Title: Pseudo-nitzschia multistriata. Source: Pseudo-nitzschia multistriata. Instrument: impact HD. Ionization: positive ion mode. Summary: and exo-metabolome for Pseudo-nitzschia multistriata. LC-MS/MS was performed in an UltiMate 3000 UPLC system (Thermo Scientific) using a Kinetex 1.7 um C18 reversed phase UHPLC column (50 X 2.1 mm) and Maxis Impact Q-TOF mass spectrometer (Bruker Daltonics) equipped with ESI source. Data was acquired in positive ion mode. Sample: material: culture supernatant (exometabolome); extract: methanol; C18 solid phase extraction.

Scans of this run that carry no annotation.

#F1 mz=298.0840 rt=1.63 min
+, 0-10% at m/z 80.9989	111.0324	125.0533	139.0633	145.0354	146.0469	163.0680	167.0640	203.1064	223.0790	263.0761	283.0888.
++, 10-30% at m/z 101.9957	122.0337	130.9805	137.0459	144.0140	148.0088	179.9854	221.1145	251.0758	282.0909.
+++, 30-70% at m/z 106.9579	124.0489	253.0906.
++++, 70-100% at m/z 110.0311	123.0415	281.0898.

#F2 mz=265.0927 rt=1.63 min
+, 0-10% at m/z 80.9969	82.0089	91.0122	95.0077	98.0173	98.9848	104.9900	122.0579	124.0457	125.0270	131.0501	132.0077	134.0268	159.0848	172.0475	173.0640	174.0693	175.0993	186.0719	189.0625	219.1208	220.0634	237.0961	247.0759	263.1650.
++, 10-30% at m/z 122.0334	265.0919.
++++, 70-100% at m/z 123.0413.

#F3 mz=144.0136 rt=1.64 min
+, 0-10% at m/z 71.9539	80.0040	82.0239	91.0103	96.9631	113.9939	118.0245.
++, 10-30% at m/z 111.9819	126.0009	144.0147.
++++, 70-100% at m/z 112.9899.

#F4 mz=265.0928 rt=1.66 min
+, 0-10% at m/z 82.0064	106.0244	120.0441	124.0445	132.0471	133.0382	133.0643	135.0448	135.0810	145.0660	148.0440	152.0630	163.0770	173.0644	174.0755	179.0389	186.0730	203.0916	206.0924	219.1224	220.0649	221.1036	237.0976	247.1219.
++, 10-30% at m/z 80.9995	122.0334	265.0928.
++++, 70-100% at m/z 123.0414.

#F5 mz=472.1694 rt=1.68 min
+, 0-10% at m/z 107.0092	123.0405	136.0421	136.9990	165.0183	192.0435	225.0846	229.0387	237.0908	251.0814	251.1146	253.0882	267.1017	279.1077	301.1019	315.0803	333.0777	339.0953.
++, 10-30% at m/z 104.0299	113.9945	160.0103	174.0274	257.0420	281.0947	296.1185.
+++, 30-70% at m/z 122.0426	249.1357.
++++, 70-100% at m/z 295.1114.

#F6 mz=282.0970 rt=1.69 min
+, 0-10% at m/z 82.0062	107.0204	111.0370	122.0349	125.0534	139.0623	144.0138	147.0579	161.0621	162.0565	165.0651	167.0565	178.0564	184.0687	191.1031	204.0872	205.0930	222.1189	223.0777	233.0670	250.1184	280.1718.
++, 10-30% at m/z 137.0469	221.1177	253.0924.
+++, 30-70% at m/z 110.0310	124.0492.
++++, 70-100% at m/z 123.0413.

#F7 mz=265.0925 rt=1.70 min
+, 0-10% at m/z 80.9993	82.0052	115.0101	116.0138	120.0417	124.0438	124.9806	125.0223	132.0063	134.0244	139.0437	163.0683	187.0767	189.0864	191.0987	219.0424	219.1231	234.0767	237.0954	245.1025	246.1338	247.1255	263.1243.
++, 10-30% at m/z 122.0321	174.0732	220.0663	265.0954.
++++, 70-100% at m/z 123.0414.

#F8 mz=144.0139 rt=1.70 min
+, 0-10% at m/z 79.0073	80.0029	113.9917	117.0171	118.0269.
++, 10-30% at m/z 126.0005	144.0152.
+++, 30-70% at m/z 111.9817.
++++, 70-100% at m/z 112.9891.

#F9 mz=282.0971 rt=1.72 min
+, 0-10% at m/z 82.0070	104.9423	106.0250	122.0339	125.0529	138.0540	139.0620	144.0139	147.0591	148.0622	149.0610	149.9944	162.0583	176.0752	204.0894	205.0887	206.1012	222.1228	223.0809	249.1117	254.0988	280.1330.
++, 10-30% at m/z 137.0468	221.1169	253.0914.
+++, 30-70% at m/z 110.0312	124.0491.
++++, 70-100% at m/z 123.0417.

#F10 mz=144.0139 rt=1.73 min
+, 0-10% at m/z 64.9960	113.9955	127.0051	129.0087	131.9390.
++, 10-30% at m/z 91.0106	126.0003.
+++, 30-70% at m/z 111.9800	144.0125.
++++, 70-100% at m/z 112.9902.

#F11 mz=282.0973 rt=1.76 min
+, 0-10% at m/z 111.0320	122.0331	125.0529	139.0630	144.0144	147.0464	147.0858	162.0629	164.0784	165.0471	167.0433	167.0598	186.0772	204.0863	205.0880	218.0937	219.0972	222.1193	223.0792	249.1138	254.0962	280.1736.
++, 10-30% at m/z 137.0477	221.1156	253.0898.
+++, 30-70% at m/z 110.0310.
++++, 70-100% at m/z 123.0416	124.0493.

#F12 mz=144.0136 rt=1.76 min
+, 0-10% at m/z 58.9458	84.9661	91.0118	96.9636	113.9949	127.0084	138.9855.
++, 10-30% at m/z 126.0006.
+++, 30-70% at m/z 111.9825	144.0143.
++++, 70-100% at m/z 112.9898.
